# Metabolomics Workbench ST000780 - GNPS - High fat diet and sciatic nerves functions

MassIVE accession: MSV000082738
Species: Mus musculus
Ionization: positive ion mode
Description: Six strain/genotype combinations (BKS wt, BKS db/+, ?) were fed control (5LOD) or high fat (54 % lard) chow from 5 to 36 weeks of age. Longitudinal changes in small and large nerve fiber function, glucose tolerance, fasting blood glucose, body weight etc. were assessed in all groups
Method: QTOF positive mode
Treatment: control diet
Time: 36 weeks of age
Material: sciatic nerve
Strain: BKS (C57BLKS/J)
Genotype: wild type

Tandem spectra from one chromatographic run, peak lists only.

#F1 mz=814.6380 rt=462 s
m/z (Th)|intensity
86.0983|19
125.0004|48
184.0735|1000
185.0761|259
616.5919|33
617.6034|21
634.6033|48
652.6153|26
779.6539|68
796.6558|156
797.6636|52
812.0645|81

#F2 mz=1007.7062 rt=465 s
m/z (Th)|intensity
184.0737|122
813.6783|1000
1007.7014|209

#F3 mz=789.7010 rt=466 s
m/z (Th)|intensity
86.0985|18
125.0001|44
184.0739|1000
185.0766|325
186.0780|31
609.5963|16
627.6072|23
787.0826|89

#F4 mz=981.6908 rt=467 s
m/z (Th)|intensity
184.0731|130
589.5527|17
590.5503|34
787.5797|16
787.6656|1000
789.5984|15
813.6553|12
964.7162|12
981.6950|197

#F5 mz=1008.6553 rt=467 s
m/z (Th)|intensity
184.0734|127
185.0757|13
813.6820|108
814.6827|1000

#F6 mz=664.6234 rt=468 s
m/z (Th)|intensity
252.2667|62
264.2681|294
265.2475|11
282.2825|39
616.5958|88
628.6007|260
644.5908|15
646.6076|1000
664.6172|167

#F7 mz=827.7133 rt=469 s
m/z (Th)|intensity
252.2677|25
253.2708|15
264.2685|139
265.2719|93
282.2789|18
283.2820|11
616.6001|19
617.6037|99
628.5999|93
629.6022|448
630.6157|16
631.6185|66
646.6098|97
647.6132|548
665.6231|60
807.0746|13
808.6626|18
809.6625|1000

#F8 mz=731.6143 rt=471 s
m/z (Th)|intensity
81.0719|13
83.0871|13
95.0870|16
97.1022|12
109.1023|13
121.1018|29
135.1173|36
136.1203|12
149.1326|21
247.2422|25
248.2452|20
265.2526|48
266.2560|36
289.2885|15
290.2925|16
294.3149|77
295.3185|77
307.2991|107
308.3011|134
309.2973|28
338.2093|18
339.2875|1000
340.2913|954
392.2908|772
393.2946|787
448.3157|15
449.3203|18
462.2958|119
463.3000|147
466.3268|36
467.3306|47
572.5435|36
589.5521|89
590.5538|769
713.5629|133
729.2296|57

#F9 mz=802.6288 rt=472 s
m/z (Th)|intensity
184.0730|186
252.2686|15
253.2720|11
264.2683|85
265.2717|84
266.2759|25
591.5859|16
592.5898|45
602.5839|43
603.5861|86
604.5903|262
605.6027|17
606.6051|32
620.5930|46
621.5964|97
622.6010|330
640.6147|78
767.6553|20
782.6464|17
783.6505|24
784.6512|992
785.6628|18
802.6393|1000

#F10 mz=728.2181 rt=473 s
m/z (Th)|intensity
121.1000|10
264.2654|13
265.2520|29
292.3028|25
305.2758|14
308.2964|13
337.2831|20
339.2887|1000
390.2761|460
462.2989|86
464.3052|20
464.3228|11
587.4896|10
587.5417|308
710.5350|11
710.5552|19
710.6008|16
726.2028|21

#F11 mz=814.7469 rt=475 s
m/z (Th)|intensity
86.0982|35
104.1079|10
125.0003|86
166.0626|15
184.0731|1000
184.8507|30
184.9630|68
185.0756|344
264.2682|14
265.2710|16
613.6057|20
631.6170|10
632.6190|13
633.6237|10
634.6138|41
652.6187|33
737.5978|16
796.6734|323
812.0716|123

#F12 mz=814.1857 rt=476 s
m/z (Th)|intensity
86.0982|25
125.0004|54
184.0734|1000
185.0761|58
264.2680|18
265.2718|16
632.6216|11
633.6246|23
795.6735|130
796.6731|33
811.0677|21
812.0718|12

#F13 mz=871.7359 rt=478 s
m/z (Th)|intensity
184.0738|172
264.2681|36
586.5912|27
604.6003|89
622.6088|13
632.6249|11
633.6234|11
686.6132|23
766.6518|213
784.6592|116
794.6806|17
795.6757|68
813.6801|1000
836.6801|32
854.6934|14
871.7366|640

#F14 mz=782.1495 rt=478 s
m/z (Th)|intensity
147.1127|24
184.0762|41
264.2672|182
282.2842|29
292.2942|22
305.2743|35
339.2951|32
361.2758|63
362.2776|108
364.2606|66
389.3019|150
390.2766|464
390.3242|17
391.3160|50
391.3304|31
392.2897|97
393.2997|37
393.3349|1000
394.3056|17
395.3500|67
419.3490|116
419.3660|40
420.3188|71
421.3261|56
516.3383|77
586.5713|35
588.6000|35
602.5745|187
604.5878|28
620.6115|29
640.5652|126
641.5794|614
764.5975|106
764.6428|32
766.6652|28
780.0923|48

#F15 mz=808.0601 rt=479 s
m/z (Th)|intensity
133.0995|111
159.1124|104
184.0744|84
252.2576|175
252.2838|208
262.2529|338
264.2658|960
282.2831|266
294.3158|368
361.2679|262
387.2846|244
388.2833|326
392.2903|363
393.2925|164
393.3009|82
415.3195|877
416.3223|1000
421.3210|113
426.3896|284
446.3445|204
538.3287|192
612.6047|358
614.6096|478
627.6250|200
628.5845|323
628.6065|876
630.6019|304
630.6182|433
630.6446|104
643.6457|140
646.6143|228
646.6371|105
666.5890|983
667.6107|285
790.6590|349
792.6669|557

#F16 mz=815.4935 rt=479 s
m/z (Th)|intensity
86.0984|18
125.0005|42
184.0733|1000
185.0764|384
186.0780|146
252.2681|11
264.2686|72
265.2718|44
605.6039|38
616.5986|41
617.6027|208
619.6143|26
634.6097|47
635.6127|238
653.6256|28
796.6635|33
797.6648|724
813.0662|63

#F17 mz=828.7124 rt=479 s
m/z (Th)|intensity
184.0730|94
262.2516|18
263.2558|16
264.2680|109
265.2708|62
266.2843|13
282.2773|10
284.2945|20
601.6050|14
612.6049|21
613.6048|113
615.6192|16
618.6085|13
628.5962|11
629.5997|26
630.6093|162
631.6180|372
647.6129|22
648.6229|619
649.6241|63
666.6342|814
792.6631|16
793.6673|1000
810.6677|295
811.6784|566

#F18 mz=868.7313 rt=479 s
m/z (Th)|intensity
59.0636|45
184.0725|7
264.2682|33
600.5974|7
612.6058|31
614.6202|5
630.6135|128
648.6284|21
792.6663|300
810.6743|88
865.9426|12
868.7262|1000

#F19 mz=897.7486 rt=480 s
m/z (Th)|intensity
184.0739|24
207.9972|19
264.2672|107
282.2783|14
600.6074|16
612.6042|102
630.6135|369
648.6253|59
689.6392|82
690.6353|12
712.6263|47
792.6662|1000
810.6755|530
839.6949|144
897.7468|358

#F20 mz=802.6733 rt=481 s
m/z (Th)|intensity
184.0738|102
185.0763|10
266.2840|28
284.2947|41
356.3517|34
604.6008|67
605.6059|14
622.6098|626
638.5785|10
640.6202|1000
660.5990|13
661.6007|110
767.6525|48
784.6585|35
785.6664|34
802.6693|523

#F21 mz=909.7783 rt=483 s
m/z (Th)|intensity
262.2538|61
264.2678|73
490.3512|17
491.3636|19
492.3713|15
493.3784|13
612.6058|117
614.6217|14
630.6158|383
648.6340|59
792.6675|1000
810.6812|501
849.6110|18
849.6502|11
909.7815|493

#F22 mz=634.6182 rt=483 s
m/z (Th)|intensity
247.2437|9
250.2531|9
252.2678|64
264.2681|323
265.2489|8
282.2788|54
370.3657|14
604.5981|85
604.6387|6
616.5967|260
632.5874|7
634.6093|1000

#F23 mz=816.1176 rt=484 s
m/z (Th)|intensity
86.0983|26
125.0006|59
166.0628|10
184.0735|1000
185.0759|57
264.2686|40
265.2711|24
605.6050|13
616.5972|14
617.6022|79
618.6040|12
619.6188|11
634.6091|22
635.6144|90
653.6445|19
797.6655|225
798.6668|42
813.0688|30
814.0415|19

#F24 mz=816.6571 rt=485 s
m/z (Th)|intensity
86.0985|15
125.0006|38
166.0632|7
184.0736|434
184.8513|14
184.9635|28
185.0761|110
186.0777|10
264.2689|12
265.2715|12
552.3984|13
606.6080|7
616.5988|7
617.6010|13
618.6056|41
633.5800|7
633.6305|5
634.6136|8
635.6108|17
636.6187|49
654.6290|12
798.6689|170
814.0472|72
816.6548|1000

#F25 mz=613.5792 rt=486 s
m/z (Th)|intensity
311.2591|65
312.2628|74
313.2750|162
314.2776|161
339.2888|162
340.2932|189
341.3047|80
342.3089|86
577.5179|19
578.5208|1000
596.5310|62

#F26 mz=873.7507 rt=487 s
m/z (Th)|intensity
184.0739|186
606.6221|23
624.6226|59
687.6229|34
688.6304|358
689.6387|17
786.6841|49
814.6888|11
815.6944|1000
856.7089|16

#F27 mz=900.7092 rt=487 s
m/z (Th)|intensity
184.0742|99
633.6385|12
651.6446|26
715.6544|143
813.6938|22
842.6592|1000
900.7062|247

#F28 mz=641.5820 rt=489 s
m/z (Th)|intensity
263.2378|10
264.2411|13
265.2447|16
337.2739|50
338.2773|126
339.2830|187
340.2905|222
341.2972|213
342.3055|240
343.3102|163
344.3137|76
604.5313|55
605.5366|59
606.5418|1000
623.6085|15
624.5504|77
641.5776|574

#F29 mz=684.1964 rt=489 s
m/z (Th)|intensity
73.0507|10
147.0643|12
207.0334|22
221.0837|43
225.0422|5
267.0026|24
281.0498|36
295.1033|11
324.9842|7
341.0181|178
355.0694|128
359.0259|7
400.9881|25
429.0876|269
445.1160|7
474.9940|5
489.0490|9
563.0780|8
667.1871|5
682.0599|6
684.1993|1000

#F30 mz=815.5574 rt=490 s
m/z (Th)|intensity
86.0989|28
104.1090|10
125.0013|74
166.0633|16
184.0745|1000
184.8516|13
184.9641|48
185.0768|90
186.0786|33
195.0367|13
264.2694|60
265.2728|15
600.6039|32
605.6044|12
616.6005|15
617.6040|71
618.6151|106
632.6326|23
633.6339|11
634.6203|30
635.6191|107
636.6254|17
651.6467|16
652.6459|21
653.6485|55
780.6667|256
797.6680|294
798.6782|163
813.0788|128
